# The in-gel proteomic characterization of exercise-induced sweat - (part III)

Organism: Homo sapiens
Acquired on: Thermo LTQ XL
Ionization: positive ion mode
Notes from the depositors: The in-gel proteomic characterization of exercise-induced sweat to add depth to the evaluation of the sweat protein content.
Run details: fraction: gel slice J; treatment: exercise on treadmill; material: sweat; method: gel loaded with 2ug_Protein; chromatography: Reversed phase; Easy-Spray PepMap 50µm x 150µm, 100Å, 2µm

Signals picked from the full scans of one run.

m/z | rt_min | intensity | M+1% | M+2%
887.418 | 15.50 | 8.2e3 | - | -
360.913 | 15.50 | 6.0e3 | - | -
593.263 | 15.50 | 5.9e3 | - | -
493.887 | 15.50 | 5.8e3 | - | -
434.881 | 15.50 | 4.3e3 | - | -
726.343 | 15.62 | 6.3e3 | - | -
838.799 | 15.62 | 5.1e3 | - | -
393.296 | 15.75 | 4.5e3 | - | -
775.426 | 15.75 | 3.2e3 | - | -
710.830 | 15.87 | 7.5e3 | - | -
470.982 | 15.87 | 5.1e3 | - | -
395.198 | 15.99 | 1.2e4 | - | -
769.389 | 15.99 | 1.2e4 | - | -
365.736 | 15.99 | 4.7e3 | - | -
695.266 | 16.12 | 1.0e4 | - | -
556.975 | 16.12 | 8.8e3 | - | -
390.197 | 16.12 | 5.8e3 | - | -
667.267 | 16.24 | 3.9e4 | - | -
673.285 | 16.24 | 3.8e4 | 27 | -
604.266 | 16.24 | 3.0e4 | 30 | -
689.249 | 16.24 | 2.5e4 | - | -
620.230 | 16.24 | 1.9e4 | - | -
803.243 | 16.24 | 1.9e4 | - | -
680.389 | 16.24 | 1.8e4 | - | -
809.259 | 16.24 | 1.6e4 | - | -
939.217 | 16.24 | 1.2e4 | - | -
767.271 | 16.24 | 1.0e4 | - | -
457.722 | 16.24 | 7.1e3 | - | -
627.251 | 16.24 | 6.7e3 | - | -
696.411 | 16.49 | 3.2e4 | - | -
355.269 | 16.57 | 3.3e5 | 20 | -
679.383 | 16.57 | 1.9e5 | - | -
729.459 | 16.57 | 1.9e5 | 40 | 10
560.302 | 16.57 | 1.6e5 | - | -
751.441 | 16.57 | 1.2e5 | 35 | 16
726.335 | 16.57 | 1.1e5 | 32 | 34
1288.841 | 16.57 | 1.1e5 | - | -
667.367 | 16.57 | 1.0e5 | - | -
440.358 | 16.57 | 1.0e5 | - | -
1303.809 | 16.57 | 9.0e4 | - | -
888.382 | 16.57 | 9.0e4 | - | -
701.365 | 16.57 | 8.2e4 | 27 | -
795.399 | 16.57 | 7.4e4 | 33 | -
734.360 | 16.57 | 6.9e4 | 41 | -
674.396 | 16.57 | 6.4e4 | 51 | -
633.431 | 16.57 | 5.8e4 | 46 | -
720.392 | 16.57 | 5.6e4 | - | -
774.389 | 16.57 | 5.3e4 | 65 | -
647.431 | 16.57 | 5.1e4 | 73 | -
718.364 | 16.57 | 4.8e4 | - | -
1032.329 | 16.57 | 4.4e4 | - | -
803.340 | 16.57 | 4.1e4 | - | -
658.925 | 16.57 | 3.7e4 | - | -
1267.861 | 16.57 | 3.7e4 | - | -
660.391 | 16.57 | 3.5e4 | - | -
626.436 | 16.57 | 3.5e4 | 49 | -
721.417 | 16.57 | 3.4e4 | - | -
894.362 | 16.57 | 3.3e4 | - | -
785.338 | 16.57 | 3.0e4 | 50 | -
959.633 | 16.57 | 3.0e4 | - | -
944.170 | 16.57 | 2.9e4 | - | -
666.381 | 16.57 | 2.5e4 | - | -
645.407 | 16.57 | 2.4e4 | - | -
711.367 | 16.57 | 2.2e4 | - | -
784.352 | 16.57 | 1.9e4 | - | -
706.351 | 16.57 | 1.5e4 | - | -
773.422 | 16.66 | 1.3e5 | 17 | -
655.914 | 16.66 | 1.1e5 | - | -
754.409 | 16.66 | 1.1e5 | 33 | -
614.423 | 16.66 | 8.7e4 | 39 | -
908.390 | 16.66 | 7.5e4 | 40 | -
712.380 | 16.66 | 7.3e4 | 36 | -
654.411 | 16.66 | 7.2e4 | - | -
930.372 | 16.66 | 6.7e4 | 40 | -
652.906 | 16.66 | 6.5e4 | - | -
866.401 | 16.66 | 6.1e4 | - | -
805.355 | 16.66 | 5.5e4 | 29 | -
781.355 | 16.66 | 4.8e4 | - | -
768.365 | 16.66 | 4.6e4 | - | -
725.325 | 16.66 | 4.4e4 | - | -
1054.312 | 16.66 | 4.2e4 | - | -
782.368 | 16.66 | 4.1e4 | - | -
973.632 | 16.66 | 4.0e4 | - | -
899.330 | 16.66 | 3.6e4 | 44 | -
1039.350 | 16.66 | 3.6e4 | - | -
1152.340 | 16.66 | 3.5e4 | - | -
934.310 | 16.66 | 3.4e4 | - | -
898.440 | 16.66 | 3.3e4 | - | -
746.384 | 16.66 | 3.1e4 | - | -
790.345 | 16.66 | 2.8e4 | - | -
637.929 | 16.66 | 2.7e4 | - | -
1190.290 | 16.66 | 2.5e4 | - | -
714.365 | 16.66 | 2.3e4 | - | -
720.894 | 16.66 | 2.2e4 | - | -
914.438 | 16.66 | 2.0e4 | - | -
767.401 | 16.75 | 1.3e5 | 29 | -
752.408 | 16.75 | 9.8e4 | 33 | -
656.412 | 16.75 | 4.0e4 | - | -
917.337 | 16.75 | 3.1e4 | - | -
852.375 | 16.75 | 3.0e4 | - | -
